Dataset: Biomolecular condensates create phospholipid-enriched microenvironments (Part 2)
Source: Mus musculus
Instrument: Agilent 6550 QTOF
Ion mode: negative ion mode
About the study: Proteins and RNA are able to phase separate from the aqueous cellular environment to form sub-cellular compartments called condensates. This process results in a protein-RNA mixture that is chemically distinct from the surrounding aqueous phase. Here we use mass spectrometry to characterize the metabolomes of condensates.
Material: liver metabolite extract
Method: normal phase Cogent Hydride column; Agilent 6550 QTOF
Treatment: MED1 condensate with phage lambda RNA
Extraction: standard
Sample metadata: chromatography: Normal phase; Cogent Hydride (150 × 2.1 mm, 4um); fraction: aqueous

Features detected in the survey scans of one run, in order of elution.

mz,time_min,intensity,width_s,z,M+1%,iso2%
918.784,23.22,7.7e3,23,-,-,-
201.990,23.24,7.5e3,27,-,-,-
285.989,23.25,2.9e4,21,-,-,-
285.961,23.25,1.7e4,21,-,-,-
395.870,23.25,1.4e4,18,-,-,-
439.926,23.30,1.2e4,62,-,-,-
285.983,23.32,2.7e4,11,-,-,-
422.919,23.32,1.3e4,87,-,-,-
242.962,23.32,1.0e4,16,-,-,-
600.874,23.35,1.4e4,83,-,-,-
156.021,23.35,1.1e4,34,-,-,-
530.878,23.35,9.2e3,49,-,-,-
422.951,23.37,1.1e4,71,-,-,-
90.986,23.39,1.0e4,55,-,-,-
811.813,23.40,9.4e3,57,-,-,-
917.786,23.40,7.0e3,7,-,-,-
42.002,23.42,8.9e3,71,-,-,-
901.776,23.42,7.4e3,9,-,-,-
526.892,23.47,1.0e4,77,-,-,-
404.907,23.49,1.0e4,74,-,-,-
329.924,23.50,9.3e3,68,-,-,-
289.269,23.52,9.9e3,17,-,-,-
315.948,23.55,4.4e4,191,-,-,-
464.924,23.55,8.1e3,50,-,-,-
233.078,23.57,3.3e4,111,-,-,-
300.937,23.57,9.9e3,79,-,-,-
511.877,23.59,8.6e3,22,-,-,-
441.382,23.59,8.4e3,13,-,-,-
528.887,23.60,2.6e4,125,-,-,-
285.984,23.62,2.7e4,105,-,-,-
502.373,23.62,8.4e3,9,-,-,-
487.050,23.65,1.5e4,88,-,-,-
199.954,23.65,7.6e3,9,-,-,-
344.939,23.67,2.2e4,21,-,-,-
347.936,23.67,8.5e3,37,-,-,-
717.827,23.67,7.7e3,10,-,-,-
330.920,23.68,3.3e4,167,-,-,-
437.932,23.68,1.8e4,100,-,-,-
215.068,23.72,4.1e4,114,-,-,-
242.963,23.72,1.1e4,31,-,-,-
452.944,23.72,8.9e3,75,-,-,-
615.850,23.72,7.4e3,9,-,-,-
226.987,23.73,2.1e4,149,-,-,-
163.988,23.73,8.9e3,19,-,-,-
308.107,23.75,8.6e3,17,-,-,-
331.960,23.77,8.0e3,8,-,-,-
418.877,23.80,8.6e3,6,-,-,-
330.960,23.83,2.8e4,157,-,-,-
213.970,23.83,9.9e3,68,-,-,-
425.912,23.85,1.7e4,99,-,-,-
450.908,23.85,1.5e4,97,-,-,-
343.004,23.85,1.4e4,92,-,-,-
449.909,23.85,1.4e4,32,-,-,-
289.274,23.85,9.4e3,7,-,-,-
345.999,23.87,4.0e4,174,-,-,-
527.890,23.87,2.2e4,110,-,-,-
505.061,23.87,1.0e4,71,-,-,-
395.870,23.87,1.0e4,7,-,-,-
198.955,23.90,4.3e4,363,-,-,-
423.917,23.90,3.5e4,153,-,-,-
289.262,23.90,1.0e4,7,-,-,-
464.925,23.98,9.4e3,17,-,-,-
632.860,24.00,1.0e4,77,-,-,-
90.985,24.03,9.0e3,15,-,-,-
329.964,24.05,1.4e4,97,-,-,-
317.046,24.05,8.5e3,74,-,-,-
541.905,24.07,1.4e4,90,-,-,-
335.047,24.08,1.3e4,82,-,-,-
390.938,24.08,9.8e3,45,-,-,-
360.951,24.10,2.3e4,134,-,-,-
341.003,24.10,1.4e4,89,-,-,-
631.862,24.11,9.7e3,77,-,-,-
422.952,24.11,8.5e3,4,-,-,-
359.955,24.16,1.6e4,95,-,-,-
344.940,24.18,2.5e4,30,-,-,-
270.994,24.18,1.3e4,88,-,-,-
346.936,24.20,3.5e4,179,-,-,-
345.939,24.20,2.6e4,153,-,-,-
1034.991,24.23,1.5e4,86,-,-,-
168.990,24.25,1.2e4,50,-,-,-
300.977,24.35,1.5e4,102,-,-,-
344.940,24.61,2.0e4,21,-,-,-
289.279,24.63,2.3e4,7,-,-,-
262.069,24.91,3.1e4,126,-,-,-
289.275,24.94,2.5e4,14,-,-,-
123.012,24.99,2.0e4,18,-,-,-
244.984,25.17,2.0e4,9,-,-,-
360.951,25.17,1.8e4,7,-,-,-
137.992,25.21,2.3e4,210,-,-,-
156.003,25.32,1.7e4,24,-,-,-
360.951,25.42,1.6e4,7,-,-,-
256.978,25.59,1.7e4,39,-,-,-
145.038,25.65,1.5e4,7,-,-,-
152.007,25.70,2.1e4,190,-,-,-
167.019,25.77,2.1e4,57,-,-,-
134.993,25.82,1.2e4,28,-,-,-
120.977,25.85,1.4e4,26,-,-,-
163.988,25.95,2.5e4,59,-,-,-
346.936,26.02,9.1e3,12,-,-,-
326.988,26.03,1.2e4,97,-,-,-
